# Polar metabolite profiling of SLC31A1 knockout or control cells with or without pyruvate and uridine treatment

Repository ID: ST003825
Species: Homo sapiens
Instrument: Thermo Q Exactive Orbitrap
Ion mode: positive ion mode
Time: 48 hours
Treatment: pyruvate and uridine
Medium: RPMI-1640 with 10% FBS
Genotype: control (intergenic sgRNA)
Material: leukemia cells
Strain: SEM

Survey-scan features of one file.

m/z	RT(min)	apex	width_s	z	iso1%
78.285	1.76	1.2e5	16	-	-
729.586	1.76	1.1e5	24	-	-
508.375	1.76	9.5e4	10	-	-
155.107	1.76	7.3e4	63	-	-
312.114	1.76	7.3e4	43	-	-
255.159	1.76	6.7e4	30	-	-
522.355	1.78	4.0e5	10	-	-
295.210	1.78	1.8e5	31	-	-
510.391	1.78	1.2e5	10	-	-
482.323	1.78	1.2e5	10	-	-
272.222	1.78	7.8e4	30	-	-
330.336	1.78	6.2e4	12	-	-
172.116	1.81	4.8e4	15	-	-
251.200	1.81	4.4e4	9	-	-
748.607	1.83	2.9e5	69	-	-
728.553	1.83	7.7e4	28	-	-
373.174	1.83	6.1e4	15	-	-
444.378	1.83	5.6e4	24	-	-
539.523	1.83	5.3e4	13	-	-
799.632	1.85	1.7e5	49	-	-
520.332	1.85	1.2e5	10	-	-
918.366	1.85	6.1e4	9	-	-
305.268	1.85	5.0e4	16	-	-
392.253	1.88	6.7e4	10	-	-
202.180	1.88	6.0e4	13	-	-
443.039	1.88	5.4e4	9	-	-
105.033	1.90	2.8e5	27	-	-
501.114	1.90	1.9e5	15	1	30
432.278	1.90	1.5e5	28	-	-
278.094	1.90	1.0e5	19	-	-
843.655	1.90	8.9e4	22	-	-
605.549	1.90	6.5e4	21	-	-
227.164	1.93	7.7e4	16	-	-
479.093	1.93	6.3e4	16	-	-
175.090	1.93	5.3e4	10	-	-
730.569	1.95	1.5e5	57	1	46
211.169	1.95	1.3e5	54	-	-
123.080	1.95	1.2e5	64	-	-
487.099	1.95	1.1e5	39	-	-
648.625	1.95	7.2e4	27	-	-
